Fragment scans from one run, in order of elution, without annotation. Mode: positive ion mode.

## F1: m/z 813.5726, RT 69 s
813.5707[10000]; 778.5428[60]; 770.0858[160]; 617.2007[341]; 616.1877[161]; 616.1533[269]; 614.1946[107]; 614.1708[54]; 535.4002[315]; 535.3758[134]; 515.3680[253]; 465.2184[93]; 417.2882[443]; 416.2394[118]; 399.3313[887]; 399.2408[116]; 399.2118[58]; 398.3264[564]; 398.1980[115]; 340.2285[173]; 339.2228[80]; 337.2313[133]; 159.1354[242]; 147.0984[205]; 145.1248[269]

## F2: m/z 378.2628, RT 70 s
378.2610[8213]; 361.2165[449]; 279.0930[511]; 100.1131[10000]; 83.0882[932]

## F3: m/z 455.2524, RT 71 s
455.2531[10000]; 446.8302[1410]; 438.3496[539]; 438.3141[287]; 437.3632[503]; 437.2717[287]; 423.3111[212]; 419.3522[773]; 401.3470[378]; 401.3301[275]; 395.3562[546]; 395.1652[410]; 391.3621[306]; 384.3209[202]; 377.3410[367]; 367.3423[592]; 366.3246[197]; 335.2333[471]; 335.1441[189]; 283.1705[231]; 217.1857[253]; 147.0970[417]; 133.0822[158]; 119.0864[947]; 59.0633[3887]

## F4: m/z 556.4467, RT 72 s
556.4430[4968]; 539.4287[4937]; 521.4174[10000]; 503.4093[3369]; 485.3961[931]; 467.3887[750]; 391.3564[748]; 379.2854[708]; 375.3644[420]; 371.2286[1082]

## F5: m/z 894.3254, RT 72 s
894.3264[1594]; 616.1744[10000]

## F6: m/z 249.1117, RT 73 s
249.1131[4133]; 219.1152[970]; 166.1384[640]; 143.0825[950]; 133.0635[10000]; 105.0712[1173]; 99.0445[443]; 79.0573[445]

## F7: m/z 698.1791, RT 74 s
698.1796[4175]; 656.1691[677]; 638.1584[10000]; 594.1693[2122]; 521.1399[1339]

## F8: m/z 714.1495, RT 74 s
714.1469[7900]; 672.1427[997]; 654.1279[10000]; 610.1433[1509]

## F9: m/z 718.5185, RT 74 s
718.5255[10000]; 701.4986[455]; 683.4210[231]; 658.1608[170]; 619.1826[174]; 618.1826[183]; 617.1814[2040]; 616.1753[2367]; 572.4201[141]; 558.1603[183]; 547.3357[255]; 547.3175[181]; 304.2995[116]; 275.2814[98]; 177.1126[112]; 133.0848[194]; 102.1250[95]; 101.1082[163]; 100.1118[100]

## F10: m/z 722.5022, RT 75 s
722.5029[10000]; 720.2076[65]; 705.4783[1165]; 662.2296[116]; 617.1804[1523]; 616.1934[101]; 616.1649[119]; 579.3314[130]; 573.3948[62]; 353.2219[71]; 335.2599[67]; 317.2417[62]; 291.2292[262]; 247.2024[102]; 177.1117[177]; 133.0875[186]; 89.0617[107]

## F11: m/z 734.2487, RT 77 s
734.2465[1021]; 674.2234[2571]; 638.1578[1097]; 616.1738[10000]

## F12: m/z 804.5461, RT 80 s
787.5204[1648]; 787.4944[560]; 769.5059[10000]; 683.4343[1549]; 599.4133[538]; 513.3405[2838]; 427.2679[888]; 257.1744[741]

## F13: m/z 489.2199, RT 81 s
472.2963[10000]; 471.3019[503]; 418.3673[517]; 416.2173[673]; 258.1760[494]; 120.0900[423]; 119.0847[523]; 59.0635[1632]

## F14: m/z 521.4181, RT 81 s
503.3332[5008]; 185.0760[2960]; 184.0732[10000]; 125.0001[549]; 105.1112[485]; 104.1075[1959]

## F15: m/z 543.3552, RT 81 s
484.2521[10000]; 483.2489[1553]; 338.2776[560]; 146.9820[572]; 104.1076[961]

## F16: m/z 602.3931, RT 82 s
602.3924[1161]; 544.3389[10000]; 542.3295[479]; 526.3371[756]; 483.2477[506]; 184.0725[1278]

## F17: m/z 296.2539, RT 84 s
296.2584[10000]; 279.2315[824]; 279.1595[2136]; 261.2177[224]; 254.1549[221]; 240.0824[246]; 205.0850[876]; 195.0666[271]; 184.0183[304]; 166.0096[415]; 149.0228[5269]; 57.0722[215]

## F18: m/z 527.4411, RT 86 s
527.4399[10000]; 509.2838[125]; 491.3103[198]; 468.2775[712]; 467.2719[141]; 386.2766[317]; 341.1833[105]; 219.1746[146]; 59.0633[2419]

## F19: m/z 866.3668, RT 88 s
866.3649[9922]; 656.1686[634]; 638.1576[10000]; 594.1652[1447]; 521.1390[666]

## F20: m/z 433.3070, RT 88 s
433.3061[6870]; 416.2147[10000]; 415.3516[1164]; 405.3617[447]; 398.2032[582]; 397.3470[443]; 377.2377[539]; 373.2097[1317]; 340.2360[1442]; 284.1734[786]; 282.1399[803]; 228.1476[6431]; 136.0850[764]; 135.0793[1736]; 120.0896[2189]; 119.0862[3513]

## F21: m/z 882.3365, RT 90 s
882.3401[10000]; 672.1528[379]; 654.1259[4392]; 618.1948[195]; 618.1719[247]; 617.2031[253]; 617.1754[364]; 616.1788[493]; 616.1569[402]; 610.1696[232]; 610.1551[439]; 609.1729[323]; 544.4179[293]

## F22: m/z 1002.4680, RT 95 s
1002.4707[2269]; 674.2283[3083]; 616.1744[10000]; 518.3210[430]

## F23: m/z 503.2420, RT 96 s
503.2396[10000]; 486.3130[7789]; 485.3848[817]; 485.3102[516]; 467.3924[506]; 444.2794[1663]; 443.2801[822]; 383.1469[687]; 320.2858[489]; 314.2788[726]; 297.0764[668]; 297.0542[370]; 251.1041[937]; 233.0952[358]; 131.0051[402]; 119.0869[898]; 105.0731[420]; 89.1217[442]; 59.0636[1219]

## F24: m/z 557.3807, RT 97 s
557.3784[4191]; 540.4223[5532]; 522.4236[4735]; 504.4100[1790]; 392.3610[530]; 372.2308[10000]; 371.2258[8829]; 327.1984[442]; 221.1401[436]; 178.1144[760]; 177.1117[1729]; 134.0896[1070]; 133.0865[3155]; 89.0608[1957]; 59.0634[427]

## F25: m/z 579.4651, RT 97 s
579.4727[10000]; 577.5684[467]; 562.4170[1420]; 562.2714[461]; 561.4718[921]; 561.4049[691]; 561.3414[575]; 549.1453[1214]; 544.4082[340]; 544.3737[567]; 521.3350[2255]; 519.3749[332]; 519.3232[6327]; 496.3407[4870]; 478.3192[354]; 477.2132[354]; 460.2577[521]; 460.2364[347]; 396.3473[935]; 355.2185[3204]; 337.1964[387]; 309.1490[342]; 299.1788[504]; 228.9973[515]; 184.0723[1120]; 104.1086[1420]; 102.1273[442]; 59.0630[1475]

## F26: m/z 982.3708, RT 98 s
982.3638[10000]; 654.2141[141]; 654.1302[3210]; 616.1796[858]; 610.1412[590]; 536.2917[264]; 535.3019[355]; 534.2910[787]; 519.3196[287]; 518.3168[1608]; 459.2442[199]

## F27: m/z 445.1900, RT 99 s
445.1898[10000]; 428.2854[121]; 389.1282[2097]; 385.1763[115]; 335.1797[596]; 333.0634[528]; 297.1170[195]; 279.1180[341]; 271.2076[338]; 257.0318[502]; 241.1953[152]; 241.0498[273]; 223.0536[1289]; 215.1414[129]; 213.1702[86]; 211.0478[114]; 205.0383[112]; 201.1623[111]; 159.0812[173]; 147.1142[119]; 119.0845[96]

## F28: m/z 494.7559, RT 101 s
478.2180[7171]; 477.4005[3583]; 477.3157[5372]; 477.2293[1790]; 435.1670[8547]; 431.1852[1701]; 379.1134[3192]; 229.0016[5580]; 184.0784[6673]; 183.0439[1109]; 88.1155[10000]

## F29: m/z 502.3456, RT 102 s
502.3484[10000]; 485.3087[1522]; 443.2756[2913]; 422.3744[158]; 405.3616[410]; 399.2422[221]; 339.2943[154]; 313.2729[219]; 104.1074[305]; 88.1138[121]

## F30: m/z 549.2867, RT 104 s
549.2847[10000]; 540.9022[158]; 532.3051[117]; 532.1913[274]; 531.4636[156]; 531.4423[195]; 531.2261[78]; 493.2072[151]; 491.2532[150]; 489.3328[187]; 489.2844[225]; 489.2516[225]; 445.2215[107]; 437.1859[1242]; 435.1637[106]; 429.1985[140]; 349.2250[127]; 325.2763[61]; 324.2779[92]; 235.1500[104]; 228.9954[77]; 184.0804[207]; 183.0466[115]; 143.1553[111]; 133.0668[338]; 119.0871[386]; 59.0647[1398]

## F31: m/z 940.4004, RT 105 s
940.3950[10000]; 660.1377[1372]; 636.1621[4155]; 616.1751[196]; 592.1699[687]; 518.3227[788]

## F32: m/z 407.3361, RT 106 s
349.2190[3686]; 347.1862[7234]; 344.2315[1614]; 327.2214[983]; 325.2101[10000]; 306.2140[1903]; 249.1523[686]; 239.1499[3051]; 133.0858[851]; 89.0603[821]

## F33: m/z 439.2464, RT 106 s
439.2467[2754]; 379.2152[1868]; 319.1942[10000]

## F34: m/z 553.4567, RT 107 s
553.4542[10000]; 536.4398[833]; 536.4034[2309]; 535.4717[499]; 535.3721[333]; 518.3970[3030]; 499.4567[161]; 497.0891[321]; 493.3204[1723]; 493.2723[480]; 493.2386[799]; 472.3759[156]; 452.1770[306]; 433.1081[300]; 412.3077[803]; 389.3076[568]; 280.2365[361]; 225.1574[216]; 223.1689[430]; 184.0667[586]; 109.1001[150]; 97.0999[284]; 88.1158[135]; 88.1099[424]; 59.0632[1509]

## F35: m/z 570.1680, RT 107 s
570.1709[10000]; 553.4287[735]; 552.3201[121]; 535.4099[167]; 517.4360[187]; 511.2756[486]; 511.1596[1738]; 510.2597[93]; 497.1552[92]; 445.0175[87]; 385.2103[121]; 371.2272[2019]; 365.2994[128]; 327.2017[121]; 184.0732[267]; 177.1104[252]; 146.9813[94]; 133.0852[479]; 89.0604[237]

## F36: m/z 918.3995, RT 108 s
918.3948[10000]; 656.1635[597]; 638.1555[8228]; 594.1669[1037]; 521.1393[475]

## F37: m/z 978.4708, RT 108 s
918.6223[1759]; 918.3930[1013]; 698.4135[453]; 674.2285[2781]; 638.1489[662]; 616.1744[10000]; 544.3371[648]; 532.3323[799]; 457.1563[459]

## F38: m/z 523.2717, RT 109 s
505.3473[5448]; 340.2927[594]; 185.0754[2902]; 184.0730[10000]; 124.9997[566]; 105.1105[710]; 104.1080[2067]

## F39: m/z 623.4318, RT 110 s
523.3659[618]; 522.3553[1084]; 343.1941[10000]; 184.0751[628]

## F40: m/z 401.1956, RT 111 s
401.1971[10000]; 360.2226[125]; 360.1905[100]; 359.1870[200]; 343.1750[98]; 342.2749[202]; 342.2643[73]; 341.2151[109]; 341.1869[858]; 341.1009[73]; 319.1921[1678]; 86.0348[67]; 85.0462[109]; 85.0307[220]; 59.0643[91]

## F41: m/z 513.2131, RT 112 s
513.2130[4092]; 457.1516[10000]

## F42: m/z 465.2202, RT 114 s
465.2161[3186]; 448.3616[576]; 448.3375[458]; 448.2287[1140]; 447.3458[533]; 331.1443[5420]; 313.1313[1492]; 299.1170[1143]; 281.1100[970]; 237.1655[2756]; 235.1476[10000]; 225.0676[694]; 223.1445[1014]; 220.1230[3174]; 205.1075[703]; 197.0732[767]; 145.1009[412]; 131.0845[566]; 119.0846[896]

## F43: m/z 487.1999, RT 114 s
487.2014[10000]; 485.6632[313]; 470.3916[330]; 444.2778[128]; 443.3122[342]; 434.3573[254]; 428.2779[84]; 404.2299[163]; 353.1267[1127]; 317.1840[181]; 219.0558[1083]; 157.0631[127]; 119.0887[89]; 93.0657[59]; 59.0648[140]

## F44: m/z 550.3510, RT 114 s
533.2809[10000]; 509.2832[680]; 491.2310[1835]; 477.1663[658]; 438.2138[473]; 438.1838[698]; 437.1828[1023]; 435.1706[4705]; 433.1513[666]; 413.1951[1415]; 412.1856[535]; 309.1301[794]; 264.1328[428]; 263.1267[458]; 237.1659[1760]; 235.1483[519]; 229.0014[818]; 184.0726[2758]; 183.0492[571]; 133.0658[636]; 120.0891[707]; 119.0857[2526]; 59.0641[2102]

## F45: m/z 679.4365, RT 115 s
679.4406[6924]; 619.1819[10000]; 618.1825[1736]; 617.1712[671]

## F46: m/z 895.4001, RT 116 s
895.4033[10000]; 639.1559[287]; 617.1753[1488]; 616.1750[6187]; 615.1608[526]; 571.1747[508]

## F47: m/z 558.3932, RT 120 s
541.4401[3354]; 540.8221[437]; 540.3182[718]; 523.4341[10000]; 513.3398[442]; 505.4259[8228]; 496.3613[579]; 487.4161[2112]; 469.3979[1288]; 459.4180[453]; 417.2975[2106]; 391.3881[514]; 373.3879[1068]; 317.2639[1356]; 281.2447[1581]; 263.2392[825]; 261.2034[1940]; 243.1956[692]; 225.1845[2285]; 207.1713[732]; 189.1632[687]; 179.1530[544]

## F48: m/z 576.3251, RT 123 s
576.3258[10000]; 531.2735[3689]; 433.1575[149]; 411.1812[313]; 397.2019[573]; 307.1174[186]; 263.1273[622]; 133.0640[353]; 119.0851[1407]; 88.1132[1611]

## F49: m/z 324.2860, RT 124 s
307.2635[1197]; 289.2534[7318]; 289.1693[820]; 282.1747[743]; 271.2412[529]; 191.1778[10000]; 181.0641[432]; 180.0759[971]; 173.1190[423]; 163.1501[410]; 149.1294[1276]; 137.1324[941]; 135.1139[1387]; 107.0846[416]; 95.0848[470]

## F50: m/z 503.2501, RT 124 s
467.3847[1124]; 459.2277[1114]; 447.1962[10000]; 444.2776[822]; 444.2583[2329]; 443.2622[821]; 382.1859[762]; 382.1644[508]; 369.2059[500]; 369.1815[999]; 359.2852[493]; 313.1176[8578]; 257.0545[1667]; 227.0454[1344]; 175.0213[688]; 171.1150[1445]; 149.1342[635]; 133.0634[450]; 89.1168[491]; 83.0505[830]

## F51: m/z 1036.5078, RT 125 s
1036.5095[3396]; 548.2996[4207]; 531.2737[10000]; 397.2007[579]; 119.0856[409]

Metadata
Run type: pooled QC
Method: positive mode
Data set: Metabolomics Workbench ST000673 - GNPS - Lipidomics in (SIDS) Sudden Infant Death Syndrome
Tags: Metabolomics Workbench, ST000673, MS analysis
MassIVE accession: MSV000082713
